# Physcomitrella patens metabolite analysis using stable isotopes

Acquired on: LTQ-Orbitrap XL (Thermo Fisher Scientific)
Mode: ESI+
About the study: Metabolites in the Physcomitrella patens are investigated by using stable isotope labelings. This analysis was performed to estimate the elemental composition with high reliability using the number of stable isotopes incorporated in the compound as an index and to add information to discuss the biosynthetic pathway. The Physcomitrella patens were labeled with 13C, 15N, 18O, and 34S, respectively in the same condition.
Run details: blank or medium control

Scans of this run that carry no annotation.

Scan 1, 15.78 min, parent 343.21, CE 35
261.32;0.148
262.04;0.133
270.84;0.087
296.95;0.237
298.19;0.186
301.90;0.557
307.69;0.116
310.99;0.127
322.98;0.114
325.02;1.000
326.14;0.163
327.26;0.179
328.09;0.145
328.88;0.310

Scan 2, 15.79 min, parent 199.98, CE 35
74.10;0.067
100.14;0.026
153.16;0.010
155.09;0.034
157.97;0.250
158.97;1.000
159.98;0.080
176.92;0.024
181.10;0.021
182.29;0.010
182.99;0.027

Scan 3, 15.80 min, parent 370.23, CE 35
256.87;0.121
309.19;0.122
311.12;0.168
324.96;0.429
327.09;0.096
328.93;1.000
335.12;0.133
341.98;0.092
346.75;0.195
352.08;0.477
352.99;0.181
355.04;0.713
358.30;0.088
360.92;0.083

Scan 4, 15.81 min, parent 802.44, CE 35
421.41;0.439
753.33;0.248
783.72;1.000
793.07;0.203

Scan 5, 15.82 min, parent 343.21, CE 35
234.56;0.105
258.27;0.141
297.04;0.422
298.09;0.201
301.98;1.000
302.91;0.100
318.80;0.114
319.68;0.137
325.07;0.752
326.20;0.156
327.25;0.119
328.06;0.110
328.86;0.169
343.15;0.137

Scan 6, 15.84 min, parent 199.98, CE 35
74.09;0.070
100.14;0.030
155.14;0.043
158.17;0.336
159.00;1.000
159.95;0.078
176.86;0.035
181.16;0.021
182.17;0.011
183.03;0.031
183.98;0.012

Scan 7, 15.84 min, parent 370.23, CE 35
177.08;0.059
233.93;0.086
261.82;0.065
266.88;0.106
280.79;0.083
324.95;0.305
326.16;0.093
327.30;0.108
328.90;1.000
330.67;0.061
333.98;0.063
351.89;0.605
353.12;0.219
354.46;0.441

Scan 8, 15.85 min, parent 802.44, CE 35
490.38;1.000
563.13;0.487
739.95;0.541
761.21;0.434

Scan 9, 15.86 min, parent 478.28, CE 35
371.19;0.327
396.72;0.178
406.21;0.240
415.32;0.203
418.65;0.449
421.96;0.452
433.28;0.299
436.92;0.483
441.64;0.826
447.14;0.325
459.94;0.786
462.92;1.000
463.78;0.216
476.17;0.231

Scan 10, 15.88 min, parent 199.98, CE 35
74.13;0.077
100.16;0.032
155.09;0.050
158.17;0.368
159.00;1.000
159.93;0.082
176.89;0.033
181.05;0.026
182.13;0.011
183.06;0.037

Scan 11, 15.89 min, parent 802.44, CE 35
472.22;0.355
570.48;1.000
735.86;0.370
783.91;0.127
784.89;0.396

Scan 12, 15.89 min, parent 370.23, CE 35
306.48;0.077
307.34;0.183
311.14;0.169
324.20;0.293
325.07;0.307
327.08;0.079
328.95;1.000
340.06;0.090
351.65;0.108
352.35;0.224
353.27;0.138
353.96;0.085
355.29;0.147
358.70;0.090

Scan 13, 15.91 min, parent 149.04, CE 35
107.15;0.017
121.17;0.035
130.95;0.016
133.05;1.000

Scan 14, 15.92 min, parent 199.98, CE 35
74.18;0.075
100.12;0.032
154.92;0.056
157.99;0.276
158.96;1.000
159.99;0.087
176.86;0.027
181.03;0.028
182.30;0.013
182.98;0.036
185.71;0.012

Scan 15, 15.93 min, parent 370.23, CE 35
290.49;0.105
306.93;0.098
311.94;0.159
324.37;0.242
325.16;0.543
328.82;1.000
329.42;0.266
346.56;0.097
351.97;0.502
352.99;0.255
354.16;0.176
355.06;0.160
355.83;0.096
361.58;0.238

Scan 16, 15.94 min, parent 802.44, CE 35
638.20;0.565
740.60;0.621
761.47;0.577
787.38;0.865
793.59;1.000

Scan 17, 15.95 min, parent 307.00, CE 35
258.88;0.010
260.64;0.010
265.90;1.000
283.56;0.091
288.96;0.035
306.94;0.011

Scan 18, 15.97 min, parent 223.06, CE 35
183.07;0.043
205.16;0.013
207.12;1.000
208.10;0.199
209.05;0.117
210.05;0.022

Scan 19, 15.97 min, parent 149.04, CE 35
121.05;0.013
133.02;1.000

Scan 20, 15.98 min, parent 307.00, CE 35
260.97;0.012
265.87;1.000
283.19;0.015
283.81;0.060
288.90;0.035

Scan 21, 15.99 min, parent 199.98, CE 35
74.07;0.048
100.13;0.019
159.05;1.000
177.03;0.029

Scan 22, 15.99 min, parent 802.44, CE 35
674.84;1.000
724.42;0.414
756.02;0.705
766.91;0.366
776.36;0.421
783.73;0.331
793.66;0.682

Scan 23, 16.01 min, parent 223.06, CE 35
181.03;0.012
182.93;0.090
195.13;0.016
204.17;0.012
205.11;0.021
207.11;1.000
208.09;0.198
209.09;0.127
210.09;0.024

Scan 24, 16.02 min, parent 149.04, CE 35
107.19;0.012
121.05;0.026
133.10;1.000

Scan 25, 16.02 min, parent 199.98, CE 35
74.14;0.049
100.04;0.023
158.97;1.000
176.94;0.030

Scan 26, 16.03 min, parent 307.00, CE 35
260.95;0.025
263.08;0.011
265.87;1.000
283.38;0.076
284.12;0.020
289.01;0.045
306.85;0.011

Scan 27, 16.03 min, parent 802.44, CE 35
599.93;1.000

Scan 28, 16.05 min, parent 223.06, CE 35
180.94;0.011
183.05;0.128
195.14;0.015
200.99;0.011
205.06;0.034
207.06;1.000
208.12;0.221
209.07;0.105
210.05;0.020

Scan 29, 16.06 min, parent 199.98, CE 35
74.12;0.069
100.14;0.024
158.95;1.000
176.85;0.040

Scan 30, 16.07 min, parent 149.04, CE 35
121.04;0.038
133.00;1.000
